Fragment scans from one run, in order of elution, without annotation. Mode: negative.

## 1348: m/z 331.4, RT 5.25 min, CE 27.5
m/z 313.3 100; 314.3 23; 331.2 4

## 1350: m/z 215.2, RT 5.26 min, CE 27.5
m/z 215.2 100; 196.1 12

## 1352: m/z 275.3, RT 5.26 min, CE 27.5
m/z 231.1 100; 177.1 12; 257.2 7

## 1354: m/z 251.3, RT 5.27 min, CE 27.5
m/z 233.1 100; 206.1 15; 251.2 15; 234.3 12; 205.1 5; 231.2 5

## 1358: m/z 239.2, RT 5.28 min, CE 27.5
m/z 239.1 100; 221.3 13; 222.2 1; 207.1 1

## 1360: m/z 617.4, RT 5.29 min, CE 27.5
m/z 437.2 100; 301.2 86; 315.1 62; 241.0 38; 257.2 24; 302.2 18; 438.2 17; 223.0 8; 316.1 7; 258.3 5

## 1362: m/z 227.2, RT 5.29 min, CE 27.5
m/z 227.2 100; 209.2 2; 153.0 1; 125.0 1

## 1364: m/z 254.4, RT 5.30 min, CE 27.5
m/z 254.4 100; 234.4 30; 238.2 10; 235.4 8; 233.3 5; 211.2 2; 239.2 2; 121.0 2; 151.0 1; 197.2 1; 223.4 1; 237.0 1

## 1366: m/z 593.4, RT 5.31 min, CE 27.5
m/z 277.2 100; 413.2 70; 315.0 48; 241.1 44; 278.2 15; 414.2 14; 316.1 6; 223.0 4; 333.1 4

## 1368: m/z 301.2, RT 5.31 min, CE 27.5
m/z 257.2 100; 203.2 4; 283.2 4

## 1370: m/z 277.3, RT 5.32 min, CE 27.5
m/z 233.2 100; 259.2 30; 234.3 12; 257.2 6; 260.3 6; 179.1 5; 275.3 5; 205.2 3

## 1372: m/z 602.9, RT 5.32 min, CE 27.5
m/z 301.2 100; 277.2 76; 257.3 34; 278.1 19; 302.3 13; 433.4 8; 584.6 5; 544.5 5; 258.2 4; 527.5 4; 323.2 3; 299.0 3

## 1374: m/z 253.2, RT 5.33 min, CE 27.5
m/z 253.2 100; 235.2 12; 236.1 2; 96.9 1

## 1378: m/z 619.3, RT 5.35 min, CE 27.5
m/z 303.2 100; 439.2 74; 315.0 57; 241.0 35; 304.3 21; 440.2 14; 259.1 9; 316.0 6; 223.0 5

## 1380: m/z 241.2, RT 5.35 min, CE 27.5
m/z 241.2 100; 223.2 5; 224.2 1

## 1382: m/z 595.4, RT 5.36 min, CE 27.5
m/z 279.3 100; 415.2 73; 315.1 44; 241.0 41; 280.2 14; 416.2 12; 316.1 5; 223.1 4

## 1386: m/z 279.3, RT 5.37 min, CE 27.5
m/z 261.2 100; 262.2 24; 259.2 7

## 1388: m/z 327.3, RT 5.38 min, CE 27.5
m/z 283.3 100; 191.2 9

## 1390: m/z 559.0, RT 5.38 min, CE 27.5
m/z 427.4 100; 428.4 12; 279.3 9; 255.2 4

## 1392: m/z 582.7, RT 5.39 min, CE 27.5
m/z 279.1 100; 280.2 12

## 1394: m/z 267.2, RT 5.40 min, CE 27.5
m/z 267.2 100; 249.2 68; 250.3 12

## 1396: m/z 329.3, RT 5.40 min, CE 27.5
m/z 285.2 100; 286.4 11; 231.2 7; 311.1 5

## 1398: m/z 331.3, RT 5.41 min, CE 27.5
m/z 286.2 100; 313.2 71; 314.3 17; 285.5 11; 287.3 10; 232.4 5

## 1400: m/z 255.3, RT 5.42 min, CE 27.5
m/z 255.3 100; 237.2 20; 238.3 6; 241.0 2; 210.4 1; 197.3 1

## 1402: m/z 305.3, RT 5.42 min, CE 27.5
m/z 261.3 100; 287.3 26; 262.4 16; 303.3 9; 288.4 9; 207.1 8

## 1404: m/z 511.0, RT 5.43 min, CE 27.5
m/z 227.0 100; 496.5 79; 282.1 58; 281.1 47; 423.2 46; 255.3 39; 467.4 35; 493.6 33; 283.4 30; 495.8 30; 479.3 26; 492.5 21; 491.4 20; 466.6 17; 482.6 17; 410.3 16; 477.4 16; 509.4 15; 179.0 15; 211.2 14; 497.4 13; 480.3 13; 253.4 13; 432.4 12; 379.4 12; 456.4 12; 305.4 11; 256.2 11; 353.2 11; 419.2 10; 433.4 9; 401.1 9; 293.5 9; 409.3 9; 271.6 8; 470.4 8

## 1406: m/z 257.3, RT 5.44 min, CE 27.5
m/z 257.4 100; 238.2 81; 239.4 10; 237.0 6

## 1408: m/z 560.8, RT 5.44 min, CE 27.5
m/z 279.2 100; 427.4 41; 297.2 40; 428.4 18; 280.2 16; 298.1 6; 429.4 5

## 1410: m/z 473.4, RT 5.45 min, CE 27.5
m/z 473.4 100; 457.3 71; 205.1 61; 458.3 60; 267.1 15; 443.4 12; 459.3 11; 206.2 10; 444.4 4; 416.4 3; 401.2 3

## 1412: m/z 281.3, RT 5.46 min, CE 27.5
m/z 281.2 100; 263.1 79; 264.1 18; 184.1 4; 236.2 3; 246.7 3; 111.2 3; 245.2 3

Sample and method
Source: Rattus norvegicus
Acquired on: Thermo Q Exactive Orbitrap
Material: brain tissue
Method: negative mode, reversed phase C18-PFP
This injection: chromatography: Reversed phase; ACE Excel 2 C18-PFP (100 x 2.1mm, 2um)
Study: Cocaine administration and withdrawal
